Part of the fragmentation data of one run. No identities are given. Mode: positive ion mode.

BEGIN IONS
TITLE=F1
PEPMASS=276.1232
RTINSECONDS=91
84.045 2
96.044 1
98.060 1
126.055 4
138.055 20
144.066 4
168.065 4
186.077 2
186.128 1
202.086 1
203.094 1
212.107 1
214.123 1
216.102 2
230.116 3
232.108 2
232.133 1
232.149 1
258.087 2
258.115 3
259.109 1
276.125 100
END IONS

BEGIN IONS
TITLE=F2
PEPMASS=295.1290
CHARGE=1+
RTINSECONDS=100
83.086 1
84.081 2
95.085 1
123.080 1
138.055 2
151.086 2
161.096 2
175.074 1
215.118 3
222.121 2
231.115 4
233.128 2
235.110 2
249.124 5
250.117 2
251.139 2
259.108 2
277.083 3
277.119 20
277.154 3
278.112 2
295.131 100
END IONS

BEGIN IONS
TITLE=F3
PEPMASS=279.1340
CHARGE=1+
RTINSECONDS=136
91.054 1
116.071 16
119.049 1
136.076 14
146.060 4
147.044 1
149.023 8
179.082 1
193.098 1
217.098 1
217.135 1
219.114 2
233.093 1
233.129 3
234.076 1
235.107 1
235.142 2
261.049 1
261.087 3
261.124 10
262.111 1
279.136 100
END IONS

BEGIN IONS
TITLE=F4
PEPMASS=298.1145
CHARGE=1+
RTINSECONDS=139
100.051 7
111.055 9
139.050 43
143.081 4
171.076 10
181.072 13
193.072 39
209.067 70
220.083 4
221.067 100
238.093 48
248.078 4
252.134 3
254.094 4
254.128 5
266.088 10
270.120 19
280.073 8
280.127 5
280.157 8
298.111 66
END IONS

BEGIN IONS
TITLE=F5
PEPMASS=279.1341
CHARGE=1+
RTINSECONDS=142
116.071 7
120.081 1
136.076 8
146.060 3
149.023 9
179.082 2
193.097 1
205.098 1
217.099 1
217.135 1
219.114 2
233.092 1
233.130 4
235.108 1
235.143 2
243.113 1
247.109 1
261.087 4
261.124 13
261.159 1
262.109 2
279.136 100
END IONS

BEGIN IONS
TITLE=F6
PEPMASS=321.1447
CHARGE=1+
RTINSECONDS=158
84.081 1
151.073 2
193.098 1
231.115 1
235.108 1
243.113 1
257.129 1
259.107 2
259.144 1
261.087 1
261.124 2
275.104 2
275.141 3
276.130 1
277.122 2
277.158 3
285.086 2
285.124 1
303.098 5
303.137 20
304.126 1
321.147 100
END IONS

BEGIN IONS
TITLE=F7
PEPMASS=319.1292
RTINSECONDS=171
84.081 1
175.087 2
201.139 1
229.097 1
229.134 6
257.129 8
259.108 1
273.087 1
273.124 3
274.114 2
275.107 2
275.140 6
275.181 2
283.108 2
291.102 1
291.135 2
301.083 4
301.119 11
301.156 4
302.109 1
302.143 1
319.131 100
END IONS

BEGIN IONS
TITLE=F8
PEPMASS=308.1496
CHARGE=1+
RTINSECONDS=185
124.039 9
138.055 8
150.055 9
152.071 3
202.085 3
216.101 3
244.133 33
254.118 3
262.144 7
272.128 17
290.107 6
290.139 76
290.175 5
308.151 100
END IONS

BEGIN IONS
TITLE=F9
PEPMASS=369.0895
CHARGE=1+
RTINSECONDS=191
83.049 5
101.060 4
111.044 100
195.000 11
251.026 16
369.088 42
END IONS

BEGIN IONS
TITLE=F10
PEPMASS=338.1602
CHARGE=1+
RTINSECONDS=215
154.050 20
168.066 6
203.108 3
214.086 6
226.123 15
228.102 6
232.097 6
243.125 10
246.112 4
248.092 4
253.110 7
256.097 4
260.128 5
274.113 4
274.144 86
284.128 7
292.157 8
302.139 51
320.114 9
320.150 46
321.142 3
338.164 100
END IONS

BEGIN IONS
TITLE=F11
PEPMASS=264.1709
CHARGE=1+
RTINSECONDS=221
89.071 6
105.070 44
114.055 100
116.071 10
117.074 6
120.081 8
121.084 8
122.096 47
143.082 100
164.107 7
176.107 51
193.134 76
217.134 4
218.083 4
218.115 5
232.116 5
235.144 9
246.039 5
246.078 5
246.113 10
246.156 6
247.144 5
END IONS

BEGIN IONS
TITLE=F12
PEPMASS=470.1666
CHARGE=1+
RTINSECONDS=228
175.076 15
269.118 18
283.096 15
285.113 17
297.111 17
315.123 15
325.107 16
327.123 15
343.118 31
345.133 17
347.113 16
361.129 28
371.110 34
371.151 23
389.119 50
389.161 21
407.132 42
417.117 35
417.156 40
435.123 100
452.171 17
453.136 38
END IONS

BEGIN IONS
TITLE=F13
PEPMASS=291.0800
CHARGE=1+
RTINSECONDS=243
134.060 2
157.101 2
203.107 1
215.118 8
231.116 3
245.091 1
245.132 3
245.165 2
246.109 2
247.143 2
248.151 33
255.149 3
259.108 4
262.087 1
263.140 2
273.086 3
273.123 9
273.160 5
274.075 3
274.109 1
276.057 14
291.080 100
END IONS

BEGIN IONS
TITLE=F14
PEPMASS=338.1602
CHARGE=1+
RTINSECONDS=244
136.039 2
136.076 2
142.050 4
154.050 15
168.066 15
182.081 5
216.102 6
226.123 3
230.118 6
244.133 2
245.141 3
252.123 2
265.097 5
266.105 5
274.145 6
276.160 7
292.154 8
293.092 6
294.170 5
302.139 4
320.151 6
338.157 100
END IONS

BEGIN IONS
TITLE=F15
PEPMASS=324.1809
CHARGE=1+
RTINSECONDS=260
133.101 3
135.117 5
142.050 3
147.117 4
154.050 25
168.066 10
182.081 4
198.091 3
224.092 4
228.102 7
240.138 22
242.118 13
246.113 13
257.141 12
260.129 3
264.161 7
278.144 4
288.159 63
306.137 5
306.170 40
307.119 3
324.185 100
END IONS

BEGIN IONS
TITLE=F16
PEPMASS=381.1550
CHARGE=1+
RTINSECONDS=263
109.065 19
123.081 18
161.096 19
163.076 18
173.096 23
187.112 19
215.107 27
229.122 26
243.102 19
245.117 18
257.117 27
271.133 27
275.128 21
299.128 32
317.139 39
327.123 20
335.150 41
345.134 37
363.105 20
363.144 68
364.141 33
381.152 100
END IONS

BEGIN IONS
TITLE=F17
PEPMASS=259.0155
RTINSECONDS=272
184.100 1
199.123 1
213.982 1
227.118 12
241.097 1
259.015 100
END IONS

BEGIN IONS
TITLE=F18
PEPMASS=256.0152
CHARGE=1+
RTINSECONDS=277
131.073 5
139.031 8
166.042 8
167.027 3
167.050 10
184.052 5
238.099 100
256.015 21
END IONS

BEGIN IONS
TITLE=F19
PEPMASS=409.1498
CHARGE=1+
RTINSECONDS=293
109.065 33
141.066 44
173.096 32
243.102 35
257.117 36
271.133 35
285.112 34
299.128 44
303.122 40
327.123 41
327.160 37
345.134 69
345.171 37
348.135 59
363.145 58
373.124 49
373.170 41
374.167 32
391.132 77
391.187 46
392.129 35
409.147 100
END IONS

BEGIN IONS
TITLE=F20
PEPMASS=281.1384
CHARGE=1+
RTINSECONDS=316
83.086 17
107.085 14
109.101 30
111.080 73
113.023 41
119.085 11
127.112 46
137.023 29
153.091 14
161.096 12
169.122 12
175.112 13
179.070 14
189.091 11
189.127 10
203.106 17
205.086 18
217.122 26
221.117 69
235.133 22
245.117 18
263.128 100
END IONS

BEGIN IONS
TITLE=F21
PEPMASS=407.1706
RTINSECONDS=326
107.086 29
123.080 28
173.096 30
215.106 27
227.107 24
229.123 26
241.123 32
255.138 32
283.133 45
297.149 39
301.144 44
315.156 25
325.144 46
329.140 32
343.155 72
347.150 31
361.165 44
371.149 59
372.147 33
389.158 100
390.157 30
407.165 89
END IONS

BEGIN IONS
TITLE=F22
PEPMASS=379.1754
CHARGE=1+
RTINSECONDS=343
109.065 18
123.081 16
187.111 16
227.143 16
229.123 19
241.122 16
255.139 22
259.133 17
269.154 21
273.148 20
287.165 16
297.149 29
301.144 23
315.159 40
316.107 21
333.170 31
343.154 38
344.152 29
361.126 22
361.165 64
362.163 25
379.173 100
END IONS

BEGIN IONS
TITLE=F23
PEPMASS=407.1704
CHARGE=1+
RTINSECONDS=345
107.086 23
109.065 26
123.080 24
161.096 24
173.096 23
187.112 27
227.107 23
255.138 35
283.133 29
297.148 31
301.143 35
311.128 28
315.159 23
325.143 44
329.139 29
343.154 57
347.150 25
361.165 62
371.145 41
371.190 30
389.158 100
390.154 27
END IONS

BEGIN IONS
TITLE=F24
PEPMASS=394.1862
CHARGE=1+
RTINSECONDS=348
173.097 15
243.139 15
253.123 14
255.138 12
267.138 18
269.153 15
271.133 17
285.149 23
289.143 13
295.133 20
299.128 13
313.144 48
331.118 22
331.154 52
341.138 34
341.175 14
359.112 15
359.149 100
359.187 22
376.182 28
377.122 13
377.160 97
END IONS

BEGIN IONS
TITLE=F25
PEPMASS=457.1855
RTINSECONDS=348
86.097 16
95.049 17
99.044 17
107.085 18
109.065 15
119.085 19
121.065 15
121.101 17
135.080 19
137.096 16
149.096 15
163.075 15
177.091 15
393.169 19
394.155 20
404.179 18
411.180 15
422.141 37
422.192 22
439.178 40
440.159 19
457.186 100
END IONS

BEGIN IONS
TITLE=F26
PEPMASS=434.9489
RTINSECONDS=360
89.060 79
95.086 47
109.065 57
119.085 49
123.081 70
133.086 58
133.101 46
145.101 47
147.080 47
177.090 48
255.137 50
283.133 55
311.164 56
325.180 62
353.175 58
371.145 61
371.188 94
389.156 73
399.184 89
400.187 52
417.142 84
417.199 100
END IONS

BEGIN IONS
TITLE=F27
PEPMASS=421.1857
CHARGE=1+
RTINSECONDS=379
95.085 30
109.065 40
123.080 41
135.080 35
145.102 32
165.092 31
173.096 31
177.091 32
241.122 31
255.138 35
297.149 40
311.164 41
315.159 34
325.143 32
329.175 34
339.159 46
357.170 74
375.181 48
385.165 50
386.163 47
403.175 100
404.176 44
END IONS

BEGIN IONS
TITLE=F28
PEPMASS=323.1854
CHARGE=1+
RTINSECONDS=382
95.086 9
97.065 9
99.044 10
107.086 11
109.065 13
119.085 10
123.080 9
133.101 8
135.080 9
151.075 15
161.096 9
189.127 11
217.123 12
231.138 8
235.133 21
259.133 8
259.170 12
277.143 9
287.164 13
305.138 14
305.174 22
323.182 100
END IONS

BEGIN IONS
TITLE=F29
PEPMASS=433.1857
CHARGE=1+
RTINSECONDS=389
107.086 21
119.085 25
121.101 18
123.081 20
145.101 21
161.096 19
173.096 19
175.111 22
189.091 19
309.149 30
327.159 24
341.176 19
351.159 24
369.170 42
369.212 22
387.180 33
397.160 28
398.162 19
415.170 61
415.226 25
416.177 21
433.183 100
END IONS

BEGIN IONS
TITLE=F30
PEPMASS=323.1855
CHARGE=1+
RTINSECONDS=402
81.070 11
85.029 10
99.044 10
107.086 11
109.065 10
109.101 11
121.101 12
123.080 10
123.117 18
133.101 10
151.075 20
175.112 10
189.128 11
207.138 17
217.122 12
235.133 69
249.196 11
259.169 9
287.164 14
305.137 11
305.174 26
323.182 100
END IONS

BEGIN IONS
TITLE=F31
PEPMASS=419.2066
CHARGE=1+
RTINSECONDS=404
93.070 35
107.086 39
109.065 35
119.086 44
121.101 39
123.080 42
133.101 37
149.096 38
161.096 40
175.112 35
187.112 36
269.153 38
295.169 34
309.185 35
337.143 35
355.153 39
355.191 76
373.161 44
373.208 43
383.187 59
401.150 77
401.203 100
END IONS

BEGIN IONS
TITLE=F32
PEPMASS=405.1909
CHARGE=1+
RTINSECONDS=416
95.086 13
107.086 13
119.086 16
123.081 16
133.101 14
135.080 14
149.096 13
161.096 14
173.096 14
323.163 16
327.158 17
341.136 13
341.174 24
346.156 14
359.146 13
359.186 23
369.170 21
369.207 14
387.133 16
387.180 49
388.181 13
405.188 100
END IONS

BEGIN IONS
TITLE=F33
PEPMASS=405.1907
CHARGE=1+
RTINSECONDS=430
93.070 36
95.085 38
107.086 37
109.065 37
119.086 44
121.101 39
123.080 42
135.080 40
145.101 38
175.112 34
189.091 37
281.154 40
299.164 47
323.164 45
341.175 78
345.170 37
359.186 47
369.170 69
369.208 36
387.179 100
387.218 42
388.181 43
END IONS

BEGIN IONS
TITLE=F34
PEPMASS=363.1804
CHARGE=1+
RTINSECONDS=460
93.070 17
95.085 18
107.085 23
109.065 21
119.086 22
121.101 21
123.080 19
135.080 20
145.101 24
149.096 19
187.112 17
257.153 21
271.169 17
285.148 18
299.164 37
303.160 24
317.175 35
327.160 28
327.197 18
345.170 65
345.206 27
363.178 100
END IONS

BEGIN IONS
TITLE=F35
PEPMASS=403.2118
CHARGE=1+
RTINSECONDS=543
93.070 22
95.049 20
95.086 30
107.086 33
109.065 20
109.101 22
121.101 30
133.101 24
135.080 22
145.102 28
157.101 20
159.118 23
173.096 23
175.112 20
329.139 41
339.195 21
357.206 29
361.201 32
367.189 22
385.201 65
385.246 26
403.214 100
END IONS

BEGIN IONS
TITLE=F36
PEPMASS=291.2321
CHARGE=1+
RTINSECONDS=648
81.070 19
85.065 51
95.085 20
99.044 17
105.070 15
107.085 20
109.101 30
113.060 16
119.086 20
121.101 19
123.117 15
133.101 14
135.117 16
147.117 95
159.117 18
161.133 14
167.143 36
173.132 17
199.148 18
215.180 14
255.211 40
273.221 100
END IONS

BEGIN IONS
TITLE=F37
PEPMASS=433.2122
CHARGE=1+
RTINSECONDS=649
81.070 58
85.065 48
89.060 64
93.070 71
95.086 100
97.065 41
105.070 50
107.086 89
109.065 52
109.101 86
119.086 53
121.065 55
121.101 66
123.117 62
131.086 44
133.101 57
135.117 45
145.101 55
147.117 51
157.101 51
159.117 60
173.133 45
END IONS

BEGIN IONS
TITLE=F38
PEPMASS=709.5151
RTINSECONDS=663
327.077 9
328.081 8
383.141 21
384.144 18
439.203 32
440.206 51
441.210 5
495.265 47
496.269 100
497.274 11
498.277 13
551.329 21
552.332 64
553.335 5
554.337 6
607.392 13
608.395 80
609.395 4
610.401 10
663.453 4
664.457 68
666.463 9
END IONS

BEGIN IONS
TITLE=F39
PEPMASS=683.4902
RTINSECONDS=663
327.078 4
328.081 9
329.083 10
383.140 6
384.144 20
385.147 31
386.149 15
439.203 5
440.207 29
441.210 50
442.213 46
495.266 3
496.270 38
497.272 100
498.275 82
552.331 7
553.336 43
554.338 66
609.397 30
610.401 90
666.464 61
END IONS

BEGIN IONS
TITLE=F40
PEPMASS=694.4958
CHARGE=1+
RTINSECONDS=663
107.086 3
327.076 9
383.140 26
439.203 49
495.266 100
551.328 45
607.390 48
663.454 38
END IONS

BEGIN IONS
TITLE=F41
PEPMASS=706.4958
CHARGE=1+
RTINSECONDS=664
327.078 12
383.141 29
439.203 56
495.266 100
551.328 54
607.391 61
663.453 40
END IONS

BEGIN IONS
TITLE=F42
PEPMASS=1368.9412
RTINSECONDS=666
327.077 4
383.141 19
439.203 46
495.266 100
551.328 49
607.391 48
663.454 72
END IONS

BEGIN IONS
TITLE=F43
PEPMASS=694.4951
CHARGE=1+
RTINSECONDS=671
87.044 5
89.060 4
327.079 8
383.141 26
439.203 50
495.265 100
551.329 45
607.298 4
607.392 51
663.453 39
END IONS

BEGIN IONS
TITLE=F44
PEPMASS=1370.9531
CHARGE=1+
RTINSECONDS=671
327.077 3
383.140 19
439.203 46
440.206 7
495.265 100
496.269 16
497.273 6
551.328 51
552.331 10
553.334 3
607.391 47
608.395 10
609.394 4
663.454 76
664.458 19
665.457 9
708.516 7
END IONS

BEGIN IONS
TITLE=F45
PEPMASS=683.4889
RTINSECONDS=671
327.079 4
328.081 14
329.085 15
383.141 6
384.144 24
385.148 29
386.150 16
439.203 5
440.206 28
441.209 63
442.213 43
496.269 27
497.272 89
498.275 100
552.328 8
553.334 46
554.337 68
604.040 4
609.398 29
610.400 95
639.295 4
666.462 88
END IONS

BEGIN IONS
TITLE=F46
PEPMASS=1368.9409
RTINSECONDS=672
327.079 5
383.140 14
439.203 41
495.266 100
551.328 49
607.391 47
663.453 67
END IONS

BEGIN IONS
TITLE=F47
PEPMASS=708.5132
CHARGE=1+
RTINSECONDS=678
109.102 3
147.117 4
236.150 3
327.078 11
357.066 4
383.140 30
384.145 5
439.203 55
440.207 9
441.211 11
495.265 100
496.269 20
497.270 22
551.329 49
552.332 9
553.331 15
607.390 58
608.392 7
609.400 22
663.453 44
664.457 3
665.461 13
END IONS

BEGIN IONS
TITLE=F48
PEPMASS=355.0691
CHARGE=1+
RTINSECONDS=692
91.057 100
93.037 3
114.074 9
266.998 4
268.978 17
285.010 82
303.020 16
355.070 65
END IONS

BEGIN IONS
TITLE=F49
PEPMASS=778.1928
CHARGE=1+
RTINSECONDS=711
91.057 21
148.097 4
149.045 4
163.060 5
167.055 9
181.071 16
184.075 5
225.043 8
237.079 7
285.011 7
287.008 6
299.061 5
342.998 6
355.069 9
357.012 18
357.066 5
359.028 58
360.032 4
361.029 5
445.083 100
447.081 9
564.694 5
END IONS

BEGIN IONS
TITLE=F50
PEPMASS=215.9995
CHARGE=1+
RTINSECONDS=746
87.977 100
134.071 5
173.989 66
174.103 3
175.098 5
END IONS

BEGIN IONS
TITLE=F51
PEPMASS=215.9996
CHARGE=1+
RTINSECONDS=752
87.977 100
134.071 3
173.989 66
174.103 3
175.098 4
199.098 3
END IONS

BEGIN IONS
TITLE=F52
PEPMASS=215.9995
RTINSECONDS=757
87.977 100
134.071 3
173.989 66
END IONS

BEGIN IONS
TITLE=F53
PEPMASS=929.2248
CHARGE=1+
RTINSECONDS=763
91.057 69
167.055 16
223.064 10
227.201 15
285.010 16
286.010 15
287.007 18
299.062 20
300.062 14
301.060 25
355.070 12
356.070 27
357.068 35
358.068 20
359.026 9
359.066 9
360.029 16
361.026 25
362.026 17
372.103 9
373.100 12
929.223 100
END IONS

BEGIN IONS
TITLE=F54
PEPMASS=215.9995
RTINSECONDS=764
87.977 100
173.989 62
175.098 3
END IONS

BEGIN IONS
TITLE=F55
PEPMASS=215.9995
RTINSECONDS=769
87.977 100
173.989 60
END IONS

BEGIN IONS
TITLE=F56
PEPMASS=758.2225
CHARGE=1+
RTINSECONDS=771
91.057 44
114.073 3
149.045 13
167.055 40
221.085 7
225.043 20
239.095 27
281.051 12
283.031 6
285.010 10
285.242 3
299.062 100
341.018 5
342.998 4
344.976 18
355.069 12
358.986 3
359.028 40
415.037 15
429.086 11
503.107 9
END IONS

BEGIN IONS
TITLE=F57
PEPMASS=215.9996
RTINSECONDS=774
87.977 100
173.988 60
175.098 3
END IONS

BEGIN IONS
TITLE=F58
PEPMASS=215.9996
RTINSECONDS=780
87.977 100
173.989 60
175.098 3
END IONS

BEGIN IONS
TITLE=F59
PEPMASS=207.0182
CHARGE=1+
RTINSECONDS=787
115.964 100
116.972 7
133.975 38
156.991 9
165.114 3
165.991 9
184.001 15
END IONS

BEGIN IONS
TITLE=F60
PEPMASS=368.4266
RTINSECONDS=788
86.928 2
90.977 2
164.826 2
170.185 1
248.879 2
258.854 2
260.093 1
276.863 8
294.874 10
303.922 2
322.869 2
368.425 100
END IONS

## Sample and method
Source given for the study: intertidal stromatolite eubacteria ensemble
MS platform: Q Exactive
Run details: site: S4; method: C18 reverse phase, positive ESI, Q Exactive; setting: stromatolite barrage pool; material: pool water (dissolved organic matter)
Title: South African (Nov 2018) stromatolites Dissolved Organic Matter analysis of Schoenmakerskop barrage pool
